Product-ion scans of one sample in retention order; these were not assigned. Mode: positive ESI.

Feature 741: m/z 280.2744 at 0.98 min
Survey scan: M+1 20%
57.0724	12
58.0759	12
88.0780	6
96.0812	6
101.0621	14
149.0293	80
150.0311	100
200.2061	12
201.0541	16
202.0597	14
250.2587	6
262.2511	6

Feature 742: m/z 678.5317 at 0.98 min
55.9031	20
71.0513	20
98.9665	20
101.0705	20
115.9124	20
121.0288	20
147.0815	20
149.0258	40
150.0294	40
158.9547	20
169.8808	20
184.0796	100
185.0782	20
190.0845	20
202.0617	20
234.9638	20
236.8936	20
239.9316	20
280.1223	20
281.0451	20
282.2787	20
293.3000	20
396.4269	20
431.8921	20
442.2310	20
458.5057	20
471.2105	17
471.7751	20
472.1781	17
479.3295	17
506.7567	20
554.8924	20
561.9728	20
589.1939	20
591.4885	20
630.4948	20

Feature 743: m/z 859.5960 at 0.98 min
43.0259	25
52.0677	25
57.9870	25
98.1336	25
160.0658	25
184.0834	100
185.0839	50
232.7416	25
284.9365	25
289.1724	25
309.7167	25
319.6738	25
342.0018	25
384.1913	25
388.1045	25
409.7812	25
418.1707	25
422.3309	25
428.4526	25
434.2845	25
448.0605	25
504.0996	25
514.1230	25
563.2729	25
599.3759	25
634.3860	25
641.1720	25
642.6034	25
664.4065	25
678.5435	25
678.6899	25
729.2100	25
729.6503	25
747.4901	25
749.9897	25
815.6008	75

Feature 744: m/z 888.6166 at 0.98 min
184.0777	100
185.0858	10
188.1191	10
210.1193	10
212.8088	10
230.7498	10
235.1319	10
237.8788	10
251.2223	10
260.1343	10
264.1115	10
267.8475	10
269.1347	10
283.0536	10
297.3235	10
298.9542	10
300.2045	10
302.8840	10
308.8245	10
405.9496	19
451.2253	10
522.3773	19
553.7574	10
569.1619	10
578.7373	10
588.1232	10
598.2617	10
598.9872	10
698.1069	10
699.5930	10
702.1677	10
705.1165	10
711.3324	10
718.4983	10
736.1029	19
859.6098	19

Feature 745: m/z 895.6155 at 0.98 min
184.0834	40
202.2135	13
205.0935	13
231.9147	13
234.0190	13
237.1533	13
296.8003	13
300.8598	13
307.3420	13
316.7657	13
318.7874	13
320.3702	13
327.0836	13
329.7144	13
333.1377	13
344.0764	13
345.9167	13
348.3230	13
352.0944	13
357.0828	27
373.1621	27
425.2558	27
434.8031	27
522.0883	13
686.7686	13
692.9995	13
702.8568	13
704.6389	13
708.4978	13
708.6213	13
752.5668	27
786.4624	27
840.5933	27
877.6355	27
888.6780	53
895.6126	100

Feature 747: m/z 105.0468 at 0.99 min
40.0216	86
40.9543	86
41.9550	86
44.9722	86
50.0543	86
51.0244	100
56.0861	86
58.0716	86
60.9037	86
61.0903	86
64.0212	86
65.0497	86
65.9220	86
66.9127	86
70.8796	86
72.9425	86
74.0256	100
76.0059	86
78.9462	86
80.0665	86
80.9783	86
82.9606	86
91.0358	86
91.9310	86
94.9098	86
95.9380	86
98.9386	86
100.9491	86
103.0326	86

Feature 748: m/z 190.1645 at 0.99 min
59.9718	50
64.0921	50
70.0338	50
75.9778	50
86.1003	50
91.0612	50
114.0738	50
117.0712	50
118.0694	50
121.0752	50
127.9193	50
130.0645	43
131.0730	50
132.0692	43
132.9023	50
133.9038	43
135.0609	43
136.1361	43
136.8602	43
137.0658	43
137.8237	43
138.1423	43
139.8340	43
143.1337	43
144.0600	100
145.9180	43
146.0420	43
146.9742	43
148.1607	43
149.1030	50
155.0630	50
162.0616	50
163.0525	43
163.1817	43
164.9458	43
166.9608	43

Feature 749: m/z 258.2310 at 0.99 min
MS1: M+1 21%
45.0363	100
55.0574	100
57.0703	100
59.0502	50
67.0899	50
82.0581	50
84.0818	100
84.9138	50
91.0545	100
95.0878	50
99.0490	50
100.1177	100
104.0536	50
105.0740	50
107.0917	50
110.0733	50
112.0475	50
113.0150	50
115.0500	50
117.0758	100
118.0327	50
120.0367	50
120.9454	50
126.1642	50
129.0743	100
130.0661	100
131.0810	50
139.0921	50
141.1516	50
143.0867	50
144.0853	50
151.0831	100
152.9353	50
170.0036	100
223.9879	100
250.1009	100

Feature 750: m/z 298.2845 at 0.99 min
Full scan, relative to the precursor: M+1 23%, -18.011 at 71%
55.0532	28
56.0504	90
65.0407	17
66.0556	11
67.0600	28
69.0704	23
70.0679	11
71.0928	11
74.0618	17
79.0574	11
81.0719	28
82.0682	31
83.0874	31
89.0620	23
93.0759	28
95.0878	76
96.0826	11
97.1033	11
105.0725	11
107.0917	11
109.1096	11
111.1182	11
121.1061	17
122.0731	6
123.1235	11
126.1437	6
128.1546	6
133.1114	6
135.1246	6
136.0673	28
145.0383	6
145.8756	6
146.0318	6
250.2609	53
262.2580	33
280.2729	100

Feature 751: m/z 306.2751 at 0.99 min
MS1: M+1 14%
57.0692	6
70.0656	11
72.0797	6
73.0674	6
74.0606	8
84.0844	6
88.0807	6
109.0993	6
132.1048	8
146.1269	8
156.1815	6
186.1907	6
200.2061	14
204.1647	6
218.1850	6
232.1995	8
244.2370	100
246.2332	6
260.2386	6
280.2705	6
288.1338	6
306.2761	46

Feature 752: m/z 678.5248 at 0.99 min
89.0634	14
145.0129	7
146.1218	7
148.1915	7
157.1508	7
162.0008	7
163.8916	7
165.9654	7
175.1060	14
178.0136	7
184.0796	100
244.2327	7
246.0568	7
250.2876	7
251.9066	7
252.7728	7
264.1595	7
270.8158	7
281.7831	7
290.3614	7
311.1975	7
335.2521	7
337.3319	7
338.2127	7
344.0634	7
345.6867	7
355.8517	7
357.4414	7
362.2588	7
364.1524	7
365.9649	7
374.2216	14
456.5218	7
458.1507	7
466.2662	7
678.5325	36

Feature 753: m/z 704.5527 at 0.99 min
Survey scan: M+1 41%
184.0796	100
704.5531	65

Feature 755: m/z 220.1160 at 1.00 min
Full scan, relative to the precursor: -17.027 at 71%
43.0111	25
59.0524	25
68.0499	25
83.0080	25
107.0946	25
118.0709	50
122.0467	25
129.0583	25
130.0693	75
134.9075	25
135.1753	25
141.1616	21
142.0865	21
143.0816	25
143.9436	21
144.0532	21
144.1680	21
144.9097	21
145.0789	25
146.0641	25
148.0512	25
149.0945	21
151.1954	21
151.8614	21
154.0095	21
156.0709	25
156.8761	21
157.0821	100
158.0983	21
158.2008	21
159.0858	25
167.0644	25
185.0840	75
188.1037	25
198.9672	25
203.0958	25

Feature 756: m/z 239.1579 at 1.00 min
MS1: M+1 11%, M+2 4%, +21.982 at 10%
43.0093	16
45.0335	100
57.0682	16
59.0502	16
79.0574	16
88.0437	16
89.0594	63
96.0675	16
123.0377	16
125.0271	16
127.0561	16
157.0046	16
160.0036	14
160.2099	14
163.1351	14
164.2121	14
164.9350	14
165.0776	14
166.0487	14
169.9358	14
172.1008	14
172.9462	14
173.1422	14
174.1088	14
175.9905	14
176.8249	14
177.8411	14
179.7956	14
180.1104	16
180.8789	14
181.0717	14
182.0811	14
183.0362	14
186.8798	16
209.0451	16
213.8968	16

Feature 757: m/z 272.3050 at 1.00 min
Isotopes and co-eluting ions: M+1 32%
41.0397	30
57.0703	74
69.0704	30
71.0845	45
75.0277	100
83.0874	30
85.1043	30
91.0572	15
95.0920	30
95.8541	15
97.1006	15
100.0755	15
100.9816	15
104.1124	60
104.8666	15
107.0903	15
108.9057	30
113.9447	15
117.8862	15
121.1046	15
132.0821	15
135.0903	15
139.1120	15
140.1649	15
142.0614	15
145.9809	15
149.1030	15
156.0147	30
157.0504	15
163.8071	15
166.0921	30
168.9534	15
212.2433	30
224.2551	45
236.2408	30
254.2541	60

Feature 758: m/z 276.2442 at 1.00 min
41.0406	8
43.0526	12
44.0515	8
57.0714	29
69.0681	8
70.0679	8
71.0904	8
81.0706	12
83.0861	8
84.0818	100
86.0990	31
88.0793	12
89.0766	8
90.0809	8
91.0572	96
100.1149	28
102.0946	8
103.0939	8
105.0725	68
106.0906	12
107.0976	12
108.0961	8
117.0743	76
119.0886	21
120.0875	8
129.0743	17
131.0907	12
143.0917	17
148.8783	8
159.1178	29
167.0698	8
173.1348	8
177.0847	8
188.1557	8
202.1636	17
258.2360	90

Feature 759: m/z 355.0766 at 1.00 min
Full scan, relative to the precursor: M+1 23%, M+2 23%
93.0732	9
107.0917	5
109.0318	9
115.0244	5
121.0891	5
123.0580	5
141.0781	5
144.8167	5
151.0589	5
152.0260	5
153.0135	9
159.1266	5
166.0813	5
166.8955	5
169.0721	9
183.0685	5
190.1833	5
192.9962	5
194.9869	5
197.0627	9
198.1117	5
203.1779	5
205.1318	5
207.0322	5
257.1148	9
261.0304	100
263.2124	5
264.1709	5
268.1903	5
271.0842	9
273.0987	14
274.1076	9
275.2862	5
276.2827	14
301.0403	9
355.0753	30

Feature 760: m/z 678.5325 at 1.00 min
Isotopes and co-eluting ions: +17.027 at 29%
133.0887	9
136.8849	9
152.8693	9
161.9293	9
181.0434	9
182.1171	9
184.0777	100
191.1381	9
197.8882	9
254.2743	9
261.0349	9
262.3012	9
270.1871	9
292.3356	9
296.9674	9
298.8570	9
304.7507	9
307.9829	9
335.2547	9
337.2158	9
359.3730	9
374.2787	9
400.9701	9
402.0064	9
412.7167	9
418.9298	9
422.4089	9
425.0443	9
452.7850	9
559.1313	9
570.7926	9
573.3035	9
576.7747	9
590.3612	9
617.4742	9
678.5399	44

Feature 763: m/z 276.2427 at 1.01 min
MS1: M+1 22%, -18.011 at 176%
41.0388	10
42.0360	10
44.0524	6
55.0542	13
57.0713	33
58.0758	6
67.0564	6
69.0727	16
70.0690	16
71.0856	10
81.0743	6
84.0830	75
86.0989	28
88.0766	10
89.0832	13
90.0795	6
91.0571	65
95.0919	6
100.1148	23
102.0960	6
105.0724	61
106.0905	6
107.0945	10
108.0960	6
115.0529	6
117.0742	99
119.0900	16
123.0579	10
129.0757	13
132.0869	10
143.0882	10
157.1013	10
159.1194	24
174.1328	10
202.1654	13
258.2358	100

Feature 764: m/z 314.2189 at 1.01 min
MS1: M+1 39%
60.0425	24
70.0667	100
87.0508	24
103.0439	24
111.0647	12
116.0530	12
117.9517	12
119.0900	24
120.1460	24
123.0610	12
127.8334	12
130.8831	12
131.0729	12
132.8277	12
133.0983	12
136.0639	65
137.1397	12
139.0571	12
140.0932	12
141.1047	47
146.1200	59
161.0290	24
176.1302	12
177.0995	12
182.0885	24
194.1202	12
198.2243	12
241.0930	24
243.0610	12
247.8410	24
248.0446	12
252.1362	24
258.2267	36
264.7969	24
276.2895	24
287.1229	24

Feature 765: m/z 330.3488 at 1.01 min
88.0766	12
98.9874	35
106.0905	12
113.0971	4
114.0827	4
116.0712	4
120.8525	8
121.0782	4
122.9831	8
123.1265	4
129.0773	4
137.0640	4
139.0588	4
140.1181	4
142.0294	4
142.1584	4
143.8828	4
146.9672	4
147.9742	4
151.0017	4
151.8041	4
154.1664	8
156.0918	4
156.9146	4
159.0307	4
160.0817	4
165.2165	4
193.2069	8
198.0818	8
201.7699	4
207.0037	8
226.1128	8
232.9129	8
293.7259	8
312.3437	20
330.3524	100

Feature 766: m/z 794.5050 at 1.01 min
86.0963	4
184.0794	100
652.5700	3
653.5720	23

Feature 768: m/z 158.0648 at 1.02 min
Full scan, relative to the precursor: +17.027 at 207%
41.0388	8
77.0398	24
102.0917	4
103.0567	23
115.0559	5
128.0543	7
130.0692	100
143.0781	8

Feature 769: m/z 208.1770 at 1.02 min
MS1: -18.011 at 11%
41.0379	4
45.0344	3
57.0713	3
59.0523	11
69.0703	8
91.0571	91
95.0864	3
103.0610	3
105.0681	3
106.0673	4
115.0605	3
117.0696	10
120.0843	16
131.0906	3
134.1005	3
178.1259	9
190.1657	4
192.1418	21
193.1503	42
208.1741	100

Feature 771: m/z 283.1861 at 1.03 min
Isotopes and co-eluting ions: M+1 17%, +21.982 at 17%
45.0363	100
57.0352	40
60.0523	40
67.0553	60
69.0692	40
71.0524	40
76.0905	40
79.0561	40
81.0705	40
83.0886	40
89.0607	80
107.0873	40
109.1051	40
114.9656	60
119.0563	40
136.0639	40
136.9473	40
137.0970	40
139.1019	40
139.9319	20
140.1698	20
140.9128	20
144.0650	20
145.1008	20
147.0746	20
148.0699	20
152.1056	40
166.8990	20
176.8098	20
177.0547	20
177.9310	20
179.0801	40
181.8288	20
182.0791	20
183.1597	20
253.2823	40

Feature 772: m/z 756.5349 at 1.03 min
184.0795	100

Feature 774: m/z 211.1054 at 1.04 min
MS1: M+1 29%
59.0480	4
60.0545	4
67.0634	4
79.0611	4
81.0718	4
91.9983	4
95.0892	4
98.9860	4
107.0524	2
110.0688	2
111.0811	2
112.0355	2
113.0912	2
114.0632	2
114.8993	2
115.0635	2
118.1227	2
122.0979	2
123.0579	4
124.0452	2
127.9526	2
130.0981	4
134.1754	2
135.0592	2
136.9341	4
137.0443	2
138.0332	2
138.8799	2
139.1003	2
155.1207	4
158.0805	4
168.0776	4
183.0817	4
184.0891	6
194.0772	13
211.1063	100

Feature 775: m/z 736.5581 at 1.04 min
184.0795	40
185.0800	16
186.0851	27
187.0949	3
188.0900	3
311.2668	9
595.4940	100

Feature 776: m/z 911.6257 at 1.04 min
175.8692	5
183.2149	5
184.0795	100
185.0876	15
186.1810	5
188.9333	5
214.1660	5
224.8319	5
235.8132	5
303.3194	10
313.2485	5
316.8255	5
333.0580	5
432.0993	10
471.2499	10
475.4786	5
477.0459	5
481.2296	5
482.0654	5
484.5866	5
484.8125	5
485.4656	5
507.5793	5
509.5157	5
517.2408	10
595.4974	29
612.0345	5
661.8439	5
665.5586	5
667.5760	5
727.9995	5
736.3313	5
736.6326	10
770.4835	10
774.8079	10
894.6114	10

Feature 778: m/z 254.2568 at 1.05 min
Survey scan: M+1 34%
45.0165	50
45.9311	50
56.0493	50
57.0735	50
58.0255	50
59.0502	50
67.0496	50
69.0739	50
73.0338	50
79.8729	50
93.0718	50
97.1006	50
102.0478	50
107.0859	100
112.0668	50
121.0845	50
131.0231	50
137.0872	50
138.1357	50
142.0564	50
144.1663	50
145.0332	50
162.1404	50
171.8741	50
172.0455	50
172.8409	50
177.0679	50
192.0758	50
198.0781	50
208.1115	50
218.1041	50
220.1324	100
222.1534	50
227.8450	50
236.0703	50
237.0365	50

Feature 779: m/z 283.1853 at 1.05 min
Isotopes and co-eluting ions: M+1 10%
43.0600	25
45.0363	100
46.0702	25
57.0724	25
81.0466	25
83.0131	25
89.0620	100
92.9539	25
95.0604	25
99.8900	25
107.0845	25
109.0142	25
114.9672	50
118.1106	25
121.1000	25
125.0931	25
129.1350	25
149.1288	25
151.0554	25
167.1007	25
169.9321	25
176.9632	25
197.0726	25
200.0411	21
200.1425	21
201.8700	21
209.0614	25
222.9207	25
227.0671	25
230.1120	25
239.7510	25
240.0797	25
241.1064	25
248.0891	25
253.2825	25
267.0247	25

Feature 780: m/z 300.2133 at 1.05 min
45.0345	72
55.0553	5
56.0514	21
57.0703	11
60.0469	3
67.0565	7
69.0728	9
70.0668	3
71.0857	7
72.0475	3
73.0662	5
79.0586	7
81.0744	9
82.0644	5
83.0887	9
85.1030	5
86.0625	3
87.0496	3
89.0634	100
93.0745	5
95.0879	10
96.0826	5
97.1047	3
109.1096	3
121.1046	7
125.9749	3
133.0919	21
136.0640	3
139.1186	3
177.1240	3
239.1573	3
252.2793	14
264.2852	12
282.2858	18

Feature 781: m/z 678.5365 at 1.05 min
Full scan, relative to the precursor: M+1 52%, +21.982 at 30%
129.1062	4
133.0871	7
152.9162	4
164.9819	4
174.0680	4
180.1651	4
184.0816	100
184.2055	4
191.8071	4
195.8671	4
250.0409	4
252.2391	4
256.7769	4
263.3037	4
267.1442	4
274.7012	4
279.8707	4
282.2929	7
296.1615	4
313.0647	4
350.6850	4
351.6964	4
363.3564	4
369.6574	7
375.7321	4
384.1555	4
384.3291	4
451.9421	4
452.2170	4
468.3230	4
503.7148	4
512.3752	7
537.4724	7
633.1655	7
661.2588	7
661.4756	7

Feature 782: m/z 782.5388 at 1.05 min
184.0797	100

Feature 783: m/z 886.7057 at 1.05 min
184.0797	44
782.6088	100

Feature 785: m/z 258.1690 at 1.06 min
42.0352	4
43.0554	6
45.0354	6
55.0594	4
57.0724	6
68.0510	4
69.0716	6
70.0679	100
72.0821	6
73.0278	4
79.0561	4
84.0818	31
86.0977	12
88.1163	4
89.0607	4
91.0559	13
97.0674	4
100.1149	4
105.0754	15
117.0743	30
119.0932	6
120.0829	4
128.0656	4
129.0791	6
130.0693	4
131.0891	4
132.0805	4
143.0917	11
144.0819	46
145.1009	4
155.0315	4
157.0786	6
158.1001	4
159.1249	4
160.1245	4
202.1676	6

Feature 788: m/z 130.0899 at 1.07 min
70.0667	100
77.0410	4
103.0568	5

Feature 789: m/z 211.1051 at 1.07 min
43.0213	2
47.9793	2
51.9643	2
53.0355	2
59.0545	3
60.0545	3
67.0553	2
70.0656	15
71.0465	2
77.0398	2
80.0287	2
81.0718	2
82.0657	2
83.0515	2
91.0532	2
93.1138	2
95.0467	2
98.9917	2
103.0596	3
104.0564	2
107.0873	3
110.0658	2
119.0195	2
121.0705	2
123.0564	3
128.0655	2
130.0708	5
132.0740	2
134.0664	2
141.0647	2
143.0631	2
151.1193	2
184.0967	6
194.0792	5
195.0869	3
211.1084	100

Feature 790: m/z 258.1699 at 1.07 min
45.0203	3
45.9072	3
55.0563	7
57.0724	3
58.0662	3
70.0656	100
81.0655	3
84.0844	13
85.0679	3
86.0742	3
89.0686	3
91.0572	13
95.0892	3
98.0974	3
104.0550	3
105.0710	10
109.1037	3
117.0712	10
119.0901	7
121.1045	3
123.1172	3
125.0018	3
128.0369	3
129.0726	10
130.0660	3
140.0750	3
143.0900	7
144.0852	44
151.0502	3
155.0699	3
157.0714	3
158.0699	3
159.1230	3
160.0782	3
166.0124	3
202.1695	7

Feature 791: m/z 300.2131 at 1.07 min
44.9025	3
45.0335	61
55.0573	4
56.0503	4
57.0703	5
67.0530	4
69.0715	9
71.0856	3
81.0693	5
83.0912	3
87.0483	3
89.0633	100
93.0717	4
95.0892	4
97.1061	3
107.0902	3
133.0870	29
177.1202	4
252.2769	10
264.2782	6
282.2880	17

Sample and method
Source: Homo sapiens
MS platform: ABI Sciex 6600 TripleTOF
Strain: MCF-7
Material: breast cancer cells
Genotype: YEATS5 knockdown
Run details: sample source: MCF-7 cell; chromatography: Reversed phase; ACQUITY UPLC BEH Amide (100 x 2.1mm,1.7um)
Study: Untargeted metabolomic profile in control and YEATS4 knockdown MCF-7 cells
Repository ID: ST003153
